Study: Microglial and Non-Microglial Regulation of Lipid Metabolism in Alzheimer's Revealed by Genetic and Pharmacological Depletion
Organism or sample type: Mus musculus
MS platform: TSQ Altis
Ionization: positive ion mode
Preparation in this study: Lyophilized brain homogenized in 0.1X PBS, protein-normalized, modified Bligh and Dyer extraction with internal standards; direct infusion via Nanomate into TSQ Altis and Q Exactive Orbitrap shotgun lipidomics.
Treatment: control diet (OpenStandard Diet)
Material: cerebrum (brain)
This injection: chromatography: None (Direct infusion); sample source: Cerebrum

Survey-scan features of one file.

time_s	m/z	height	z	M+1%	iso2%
4	900.1	1.6e5	1	72	-
5	767.6	1.4e7	-	-	-
5	794.6	9.5e6	1	46	-
5	803.6	1.2e6	-	-	-
5	805.6	1.1e6	-	-	-
5	596.2	1.8e5	-	-	-
6	559.9	2.4e5	-	-	-
7	547.4	9.0e5	-	-	-
7	543.5	5.1e5	-	-	-
7	539.3	4.3e5	-	-	-
7	559.3	4.0e5	-	-	-
7	541.0	3.7e5	-	-	-
7	571.6	2.9e5	-	-	-
7	556.7	2.2e5	-	-	-
8	828.4	7.7e5	-	-	-
8	565.2	4.6e5	-	-	-
8	560.4	3.9e5	-	-	-
8	537.6	3.6e5	-	-	-
8	660.5	2.6e5	-	-	-
8	663.7	2.5e5	-	-	-
8	726.8	1.9e5	-	-	-
9	939.7	2.6e5	-	-	-
9	948.5	1.9e5	-	-	-
9	574.6	1.7e5	-	-	-
10	667.7	2.1e5	-	-	-
10	860.2	1.9e5	-	-	-
11	865.6	6.2e5	-	-	-
11	856.6	6.0e5	-	-	-
11	855.5	5.2e5	-	-	-
11	872.4	3.8e5	-	-	-
11	868.6	3.6e5	-	-	-
11	878.6	2.7e5	-	-	-
11	878.1	2.1e5	-	-	-
11	972.0	1.9e5	-	-	-
11	905.9	1.6e5	-	-	-
12	575.2	4.8e5	-	-	-
12	564.3	4.3e5	-	-	-
12	570.4	3.5e5	-	-	-
12	567.1	2.9e5	-	-	-
12	568.2	2.9e5	-	-	-
12	668.9	2.0e5	-	-	-
12	625.8	1.7e5	-	-	-
12	827.7	1.6e5	-	-	-
13	650.3	3.9e5	-	-	-
13	656.9	2.7e5	-	-	-
13	664.6	2.2e5	-	-	-
13	872.7	2.0e5	-	-	-
14	529.3	1.9e5	-	-	-
14	990.4	1.6e5	-	-	-
15	748.7	5.9e5	-	-	-
15	898.0	1.8e5	-	-	-
15	703.0	1.8e5	-	-	-
16	996.7	2.5e5	-	-	-
16	996.1	2.1e5	-	-	-
16	600.9	1.6e5	-	-	-
16	957.8	1.6e5	-	-	-
16	727.1	1.6e5	-	-	-
17	823.1	2.4e5	1	83	-
17	892.2	1.7e5	-	-	-
18	915.6	5.3e5	-	-	-
18	685.1	2.6e5	-	-	-
18	685.8	1.8e5	-	-	-
18	530.8	1.6e5	-	-	-
19	546.2	4.6e5	-	-	-
19	636.5	3.6e5	-	-	-
19	961.7	2.9e5	-	-	-
19	551.6	2.1e5	-	-	-
19	639.5	1.8e5	-	-	-
19	857.9	1.6e5	-	-	-
19	558.1	1.6e5	-	-	-
20	635.6	3.7e5	-	-	-
20	954.9	2.1e5	-	-	-
20	704.2	1.7e5	-	-	-
20	638.8	1.6e5	-	-	-
20	714.0	1.6e5	-	-	-
21	634.5	4.3e5	-	-	-
21	888.7	2.7e5	-	-	-
21	648.9	1.7e5	-	-	-
21	902.4	1.7e5	-	-	-
21	704.9	1.7e5	-	-	-
21	611.5	1.7e5	-	-	-
22	716.6	5.1e5	-	-	-
22	931.4	2.6e5	-	-	-
22	715.9	2.3e5	-	-	-
22	608.1	1.7e5	-	-	-
23	892.6	4.2e5	-	-	-
23	626.3	4.1e5	-	-	-
23	969.9	3.3e5	-	-	-
23	593.5	3.1e5	-	-	-
23	744.8	2.6e5	-	-	-
23	710.2	2.2e5	-	-	-
24	648.3	4.7e5	-	-	-
24	871.6	3.9e5	-	-	-
24	932.5	3.9e5	1	55	-
24	870.6	3.9e5	-	-	-
24	572.6	2.8e5	-	-	-
25	708.5	7.3e5	-	-	-
25	890.5	4.4e5	-	-	-
25	566.4	4.0e5	-	-	-
25	504.2	3.9e5	-	-	-
25	636.0	2.5e5	-	-	-
25	924.0	1.6e5	-	-	-
26	540.9	4.7e5	-	-	-
26	606.7	3.0e5	-	-	-
26	699.4	2.2e5	-	-	-
26	886.0	1.6e5	-	-	-
26	983.8	1.6e5	-	-	-
27	561.2	4.9e5	1	42	-
27	637.2	4.9e5	1	34	-
27	720.6	4.2e5	-	-	-
27	527.1	3.3e5	-	-	-
27	727.5	2.2e5	-	-	-
27	944.6	2.0e5	-	-	-
27	691.5	1.9e5	-	-	-
27	999.0	1.8e5	-	-	-
27	918.8	1.8e5	-	-	-
27	617.4	1.7e5	-	-	-
27	565.9	1.6e5	-	-	-
28	577.0	4.3e5	-	-	-
28	672.2	4.0e5	-	-	-
28	640.4	3.5e5	-	-	-
28	714.4	3.3e5	-	-	-
28	936.3	2.9e5	-	-	-
28	986.5	2.0e5	-	-	-
28	575.7	1.9e5	-	-	-
28	636.8	1.8e5	-	-	-
28	728.9	1.7e5	-	-	-
28	602.3	1.6e5	-	-	-
28	987.9	1.6e5	-	-	-
29	551.1	5.7e5	-	-	-
29	718.0	2.3e5	-	-	-
29	590.1	2.1e5	-	-	-
29	591.4	2.0e5	-	-	-
29	961.3	1.9e5	-	-	-
29	863.4	1.9e5	-	-	-
29	592.0	1.8e5	-	-	-
29	553.4	1.7e5	-	-	-
29	960.8	1.6e5	-	-	-
29	888.3	1.6e5	-	-	-
30	744.5	6.0e5	-	-	-
30	511.2	4.3e5	-	-	-
30	578.4	4.1e5	-	-	-
30	643.3	3.2e5	-	-	-
30	914.1	2.3e5	-	-	-
30	945.5	1.9e5	-	-	-
30	537.3	1.8e5	-	-	-
30	715.1	1.8e5	-	-	-
30	612.6	1.8e5	-	-	-
30	616.8	1.7e5	-	-	-
31	613.5	3.5e5	-	-	-
31	924.6	2.8e5	1	55	-
31	671.7	2.5e5	-	-	-
31	855.3	1.7e5	-	-	-
32	519.2	5.1e5	-	-	-
32	632.0	3.6e5	1	47	-
32	853.4	3.5e5	-	-	-
32	906.1	2.5e5	-	-	-
32	665.5	2.5e5	-	-	-
32	854.9	2.2e5	-	-	-
32	908.5	2.0e5	-	-	-
32	633.9	1.8e5	-	-	-
32	647.2	1.7e5	-	-	-
33	599.2	5.6e5	-	-	-
33	639.2	4.9e5	-	-	-
33	701.5	4.6e5	-	-	-
33	700.6	3.7e5	-	-	-
33	872.8	3.3e5	1	58	-
33	599.9	2.7e5	-	-	-
33	601.2	2.6e5	-	-	-
33	872.4	2.3e5	1	82	-
33	929.4	1.8e5	-	-	-
33	594.5	1.7e5	-	-	-
34	685.6	3.8e5	-	-	-
34	821.0	2.8e5	-	-	-
34	626.2	2.3e5	-	-	-
34	583.3	1.8e5	-	-	-
34	913.1	1.6e5	-	-	-
35	712.5	1.1e6	-	-	-
35	711.5	5.9e5	-	-	-
35	678.9	2.9e5	-	-	-
35	687.7	2.1e5	-	-	-
35	824.0	2.0e5	-	-	-
35	580.7	1.7e5	-	-	-
36	871.7	3.6e5	-	-	-
36	606.3	3.3e5	-	-	-
36	955.6	2.6e5	-	-	-
36	727.2	2.1e5	-	-	-
36	650.5	2.1e5	-	-	-
36	553.7	1.8e5	-	-	-
36	532.6	1.6e5	-	-	-
37	750.1	7.1e5	-	-	-
37	894.6	3.5e5	-	-	-
37	623.4	3.0e5	-	-	-
37	839.1	2.8e5	-	-	-
37	914.9	2.4e5	-	-	-
37	556.0	2.3e5	-	-	-
37	556.5	2.3e5	-	-	-
37	957.6	2.0e5	-	-	-
37	895.2	1.9e5	-	-	-
37	903.3	1.6e5	-	-	-
